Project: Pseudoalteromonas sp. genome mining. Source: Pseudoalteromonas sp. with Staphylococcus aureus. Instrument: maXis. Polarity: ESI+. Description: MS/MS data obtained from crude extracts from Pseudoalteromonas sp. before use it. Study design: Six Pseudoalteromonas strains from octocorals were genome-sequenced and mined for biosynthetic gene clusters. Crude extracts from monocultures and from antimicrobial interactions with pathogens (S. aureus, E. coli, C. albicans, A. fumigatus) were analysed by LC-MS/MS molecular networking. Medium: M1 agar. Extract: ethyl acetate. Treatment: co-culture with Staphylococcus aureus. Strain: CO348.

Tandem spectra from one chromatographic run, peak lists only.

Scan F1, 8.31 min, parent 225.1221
209.008|97;
208.022|67;
207.100|61;
207.030|82;
191.154|68;
180.117|147;
179.119|999;
179.001|54;
170.993|84;
167.067|63;
166.942|52;
166.029|55;
151.124|100;
149.007|55;
147.097|78;
147.010|109;
134.100|52;
124.916|64;
111.057|101;
108.080|54;
100.933|51;
98.058|84

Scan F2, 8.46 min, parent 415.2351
391.701|65;
340.194|65;
307.211|67;
302.156|93;
271.048|67;
263.135|76;
223.092|84;
220.106|66;
219.108|999;
209.081|99;
199.102|74;
198.134|66;
197.133|213;
195.147|88;
195.106|72;
193.049|67;
139.008|89;
136.058|166;
134.091|68;
125.061|69;
123.051|69;
119.092|75

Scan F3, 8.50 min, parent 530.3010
512.283|68;
358.995|59;
349.047|54;
339.128|69;
322.103|55;
321.159|58;
306.939|56;
302.173|53;
284.139|73;
263.084|68;
249.012|70;
245.983|66;
230.154|183;
229.154|999;
206.049|56;
183.147|130;
164.062|52;
156.084|117;
155.081|324;
136.061|124;
127.086|608;
120.081|58

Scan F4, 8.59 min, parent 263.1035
261.111|64;
244.154|68;
235.859|69;
223.059|119;
220.055|80;
212.984|77;
206.082|78;
198.783|77;
177.091|75;
175.117|70;
175.085|300;
167.071|66;
161.078|77;
157.077|113;
139.049|64;
136.060|999;
130.064|282;
124.085|64;
121.084|92;
120.082|144;
107.048|283;
95.047|73

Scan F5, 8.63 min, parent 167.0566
167.055|95;
153.023|179;
152.023|292;
151.022|999;
149.044|65;
139.123|54;
135.006|81;
134.012|134;
133.012|886;
131.032|45;
125.942|68;
122.017|52;
121.074|106;
119.001|65;
115.953|53;
115.000|171;
108.084|49;
108.065|58;
104.981|45;
102.998|47

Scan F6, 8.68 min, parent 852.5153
852.510|999;
850.491|790;
849.928|22;
849.476|19;
810.435|29;
699.908|18;
644.001|73;
635.407|25;
622.039|21;
581.295|20;
569.485|20;
545.591|18;
480.145|19;
467.536|23;
367.987|18;
364.291|18;
343.197|18;
339.238|19;
282.083|38;
229.048|40;
136.058|40;
125.062|23

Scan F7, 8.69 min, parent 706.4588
706.452|999;
704.437|109;
622.026|8

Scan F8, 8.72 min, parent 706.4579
706.452|999;
704.440|201;
622.029|8;
582.011|6;
298.054|5;
153.135|5

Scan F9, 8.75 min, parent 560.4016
560.396|999;
558.377|64;
440.011|11;
433.803|14;
430.270|9;
428.078|9;
426.863|10;
389.847|10;
293.073|9;
291.891|10;
281.127|10;
276.202|11;
274.128|9;
271.164|12;
269.042|9;
224.994|12;
197.007|10;
184.072|9;
171.092|11;
136.062|13;
132.103|11;
125.057|15

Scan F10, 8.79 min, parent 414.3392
414.338|999;
412.315|94;
396.200|28;
381.279|24;
303.091|22;
298.987|23;
281.150|24;
265.146|30;
241.029|24;
237.091|28;
227.143|24;
212.148|45;
211.143|189;
207.090|37;
205.089|31;
195.044|22;
183.093|23;
159.997|22;
147.074|22;
140.994|27;
136.062|22;
119.084|32

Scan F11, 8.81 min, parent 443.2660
417.171|25;
384.098|29;
381.157|25;
359.068|62;
335.182|27;
303.128|32;
275.086|26;
270.108|34;
267.108|34;
262.168|24;
252.137|31;
251.134|106;
235.137|33;
235.102|26;
234.127|126;
233.125|999;
211.140|143;
183.144|25;
157.037|28;
155.001|27;
145.063|26;
136.061|68

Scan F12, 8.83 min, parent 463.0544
463.051|523;
435.020|63;
247.976|45;
246.971|450;
241.022|36;
234.112|177;
229.945|219;
218.088|37;
217.085|149;
189.056|163;
188.070|999;
172.047|61;
171.043|349;
161.077|101;
160.075|655;
151.074|81;
148.045|118;
147.042|869;
145.063|229;
136.060|117;
122.060|33;
119.049|106

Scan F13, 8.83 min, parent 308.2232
308.222|999;
306.120|41;
292.219|35;
291.212|225;
290.209|997;
263.219|57;
262.215|195;
258.972|47;
252.927|65;
248.971|25;
247.021|24;
240.962|34;
223.959|23;
222.954|67;
206.156|33;
204.937|52;
194.151|21;
193.140|22;
192.135|42;
179.129|89;
137.061|29;
136.069|74

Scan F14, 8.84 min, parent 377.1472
360.120|278;
348.144|116;
317.114|136;
300.096|175;
288.079|154;
282.084|266;
260.076|201;
258.108|166;
257.103|999;
256.093|154;
244.096|556;
243.092|174;
241.144|145;
239.080|218;
229.098|679;
211.138|257;
201.090|134;
186.102|157;
175.153|124;
172.110|115;
159.090|113;
136.059|680

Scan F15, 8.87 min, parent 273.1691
273.167|999;
268.105|81;
267.106|222;
255.107|87;
250.095|111;
249.092|372;
248.126|91;
237.080|97;
233.123|188;
212.145|288;
211.143|547;
210.124|93;
209.040|124;
207.045|103;
183.149|128;
182.080|82;
169.024|111;
168.140|89;
165.139|154;
152.001|79;
138.125|88;
123.090|92

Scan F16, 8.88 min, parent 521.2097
494.217|118;
493.209|798;
475.198|255;
387.260|178;
386.253|200;
331.123|152;
330.077|124;
329.080|999;
313.109|218;
312.068|217;
311.138|149;
311.069|489;
310.068|116;
285.089|282;
281.060|357;
267.078|367;
263.045|117;
211.142|665;
209.131|129;
193.130|142;
187.015|156;
181.132|288

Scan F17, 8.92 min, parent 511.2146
365.212|25;
358.920|32;
323.175|30;
317.054|32;
304.982|25;
304.034|29;
303.064|105;
302.074|216;
301.072|999;
299.693|26;
279.145|31;
274.110|29;
235.093|42;
226.088|36;
226.023|51;
212.153|44;
211.146|31;
187.959|28;
184.104|29;
176.073|27;
145.065|36;
124.038|28

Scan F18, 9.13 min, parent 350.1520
333.140|171;
332.136|999;
322.146|121;
305.142|191;
304.144|673;
277.132|332;
259.122|215;
241.083|534;
217.098|296;
205.094|227;
189.100|525;
185.067|209;
184.074|322;
175.086|647;
158.058|551;
157.074|884;
146.059|604;
133.050|149;
132.045|165;
130.063|430;
120.078|446;
114.040|385

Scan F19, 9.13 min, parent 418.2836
418.284|738;
416.171|35;
387.251|60;
386.256|95;
383.168|36;
284.983|34;
284.225|67;
283.226|185;
263.082|68;
246.071|39;
245.067|43;
233.066|36;
227.054|108;
224.987|33;
213.147|50;
155.140|48;
150.076|423;
137.065|65;
136.061|999;
133.099|34;
109.097|62;
107.082|46

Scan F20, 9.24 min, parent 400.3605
400.357|999;
398.341|375;
398.228|26;
393.974|47;
373.964|44;
355.954|27;
354.088|24;
331.947|26;
328.978|24;
307.979|28;
291.199|25;
229.918|29;
224.122|31;
224.096|25;
196.987|24;
193.131|24;
189.123|30;
153.070|25;
145.099|32;
133.969|100;
123.080|28;
115.957|107

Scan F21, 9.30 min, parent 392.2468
392.243|365;
372.098|104;
310.103|65;
309.171|78;
252.130|88;
229.920|83;
225.046|69;
209.117|263;
209.092|92;
195.149|118;
185.994|67;
156.979|67;
155.965|72;
149.024|81;
136.062|321;
135.080|89;
132.078|65;
128.111|65;
125.042|222;
124.038|999;
113.095|106;
109.077|72

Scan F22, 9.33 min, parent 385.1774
385.174|999;
369.167|42;
368.049|22;
367.163|65;
319.153|23;
311.102|59;
301.124|49;
283.109|52;
261.156|24;
255.115|158;
253.044|25;
243.088|24;
236.112|26;
197.050|26;
195.146|53;
188.037|21;
187.078|29;
179.081|23;
166.085|21;
140.974|21;
121.065|27;
112.071|23

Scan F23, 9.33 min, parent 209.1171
197.053|66;
188.002|51;
175.040|75;
167.073|58;
164.143|58;
154.070|68;
152.054|60;
149.058|430;
148.101|75;
148.079|72;
142.025|60;
123.112|74;
107.087|84;
105.033|999;
98.058|68

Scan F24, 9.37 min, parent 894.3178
460.263|212;
459.255|690;
442.236|245;
425.205|155;
384.023|137;
379.200|206;
335.008|352;
333.012|209;
329.143|320;
328.160|497;
307.017|176;
303.985|182;
302.984|702;
300.985|456;
246.144|458;
240.972|164;
238.971|139;
229.090|377;
217.974|148;
216.967|961;
214.968|999;
214.115|443

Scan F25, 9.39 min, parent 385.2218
385.220|999;
383.230|37;
376.216|40;
337.224|48;
325.231|40;
312.015|53;
294.158|40;
275.045|44;
250.155|89;
245.134|55;
238.048|95;
224.048|37;
223.166|37;
181.021|112;
177.061|36;
166.081|38;
164.014|38;
155.984|43;
137.058|71;
136.060|47;
129.067|37;
119.036|44

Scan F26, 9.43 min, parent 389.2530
389.250|999;
387.268|17;
353.042|12;
332.224|12;
292.167|11;
291.191|13;
286.023|13;
267.988|13;
247.094|15;
245.156|12;
243.002|11;
238.106|11;
190.998|12;
182.057|11;
166.092|15;
149.026|17;
137.068|16;
136.060|243;
131.001|14;
130.063|11;
122.107|13;
120.077|11

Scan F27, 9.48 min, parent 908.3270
891.294|157;
858.274|178;
473.271|895;
459.259|608;
456.243|272;
425.206|160;
360.190|331;
343.161|504;
342.177|221;
335.008|355;
333.009|384;
329.146|252;
328.164|205;
302.982|691;
300.984|380;
246.143|525;
238.964|185;
229.090|410;
228.131|416;
216.966|950;
214.971|999;
212.068|174

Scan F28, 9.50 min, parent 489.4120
489.414|439;
471.408|35;
446.356|133;
445.355|356;
444.352|999;
427.344|40;
426.330|146;
417.026|37;
369.284|55;
350.138|40;
345.152|38;
323.396|37;
294.234|35;
271.107|38;
260.006|47;
239.060|39;
219.098|36;
214.936|36;
140.059|37;
136.063|59;
108.058|40;
103.122|34

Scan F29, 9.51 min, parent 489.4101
489.406|278;
446.352|108;
445.353|328;
444.353|999;
444.253|43;
372.799|46;
342.026|40;
330.135|44;
253.164|44;
253.023|40;
243.088|49;
221.121|47;
217.093|50;
205.039|42;
193.054|44;
181.101|48;
170.102|48;
159.094|41;
151.090|45;
145.071|43;
136.058|42;
103.133|43

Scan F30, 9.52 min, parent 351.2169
333.202|779;
319.798|606;
307.175|619;
293.136|619;
293.092|726;
292.110|666;
291.123|679;
282.136|653;
278.291|999;
271.048|786;
269.057|713;
217.957|679;
203.146|626;
200.780|932;
190.032|659;
181.096|693;
181.026|673;
158.062|719;
146.060|826;
136.056|872;
132.068|659;
121.062|640
